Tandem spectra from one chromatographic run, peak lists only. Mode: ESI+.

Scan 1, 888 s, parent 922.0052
922.0045:100 543.0369:15 745.6979:9 789.9758:7 664.2757:6 858.5616:5 833.9366:4 740.6271:4

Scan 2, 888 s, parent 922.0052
922.0100:100 84.0795:24 283.0163:18 789.9880:14 638.6611:10 657.9676:6 743.5712:5 705.1445:5 856.0556:4 464.1552:2

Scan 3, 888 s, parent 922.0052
922.0101:100 321.9286:81 791.9887:46 90.9974:39 789.9933:36 270.2790:35 87.0435:28 677.9717:25 361.9406:22 250.1466:21 678.9730:20 216.9249:18 716.8474:17 405.0600:13 320.9198:13 697.9979:12 628.1637:11 699.9589:11

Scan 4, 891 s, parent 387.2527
96.0642:100 132.0792:62 246.7890:41 89.0592:41 208.8301:31 220.9038:9 221.1670:8 271.7987:4

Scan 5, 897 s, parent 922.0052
922.0087:100 878.0168:3

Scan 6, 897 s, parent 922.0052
922.0107:100 789.9907:49 677.9764:33 331.9652:29 460.9864:24 167.9414:22 453.9466:21 250.9110:12 468.9066:12 678.3488:10 383.1055:9 808.9969:7 358.1168:6 881.4078:5 565.9633:5

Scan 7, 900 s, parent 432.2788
165.8582:100 84.9616:64 194.0941:52 201.8067:32 184.8488:27 185.7982:26 140.9102:26 198.8697:24 129.8790:18 233.8304:10 196.8320:5 194.1258:3

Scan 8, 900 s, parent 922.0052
922.0069:100 789.9867:43 613.9653:39 184.0731:26 90.9755:24 470.7216:21 227.9187:20 453.9475:18 790.9824:12 229.9186:12 95.0115:11 471.9686:11 567.9420:10 678.9852:9 177.9805:7 677.9771:6 454.9370:5 543.9602:5

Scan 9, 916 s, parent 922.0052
922.0063:100 822.7352:4 789.9851:3

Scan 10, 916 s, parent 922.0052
922.0109:100 99.0443:18 525.9429:11 566.9559:10 386.1565:6 371.9436:5 635.7209:5 292.9194:4 360.0727:3 832.5324:2 837.2013:2 791.9891:2 767.8636:1

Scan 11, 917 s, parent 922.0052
922.0043:100 789.9856:39 321.9291:24 566.9474:20 677.9720:18 565.9646:17 655.9676:16 111.9750:16 433.9376:16 299.9262:14 544.9645:12 488.6603:10 230.9259:10 635.9512:10 546.0067:10 563.9651:10 516.6031:9 676.9811:8

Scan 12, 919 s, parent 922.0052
922.0074:100 678.9740:10 93.9837:7 864.7247:6 714.5140:2 499.0853:2 802.5467:2 864.8044:2 788.4835:1

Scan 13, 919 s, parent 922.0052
922.0018:100 677.9753:42 789.9933:30 678.9790:22 229.9231:18 790.9906:15 655.9718:12 569.9603:10 791.9857:10 431.9354:10 714.8391:10 455.9270:9 368.8281:9 565.9594:8 682.4250:8 251.0426:8 607.9749:8 187.9445:7

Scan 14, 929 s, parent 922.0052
922.0074:100 441.9870:13 677.9734:7 107.9659:6 835.4029:3 841.4122:2 238.9557:1 440.9885:1 107.9869:1

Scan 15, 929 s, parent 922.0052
922.0075:100 790.9929:19 240.9691:17 93.0138:14 789.9855:13 342.9187:10 455.7115:10 677.9749:8 442.9833:7 238.9533:7 259.9297:7 228.9082:7 341.9274:5 454.9477:4 319.9334:4 246.9190:4 543.9521:4 565.9490:4

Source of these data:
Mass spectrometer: 6545 Q-TOF LC/MS
Sample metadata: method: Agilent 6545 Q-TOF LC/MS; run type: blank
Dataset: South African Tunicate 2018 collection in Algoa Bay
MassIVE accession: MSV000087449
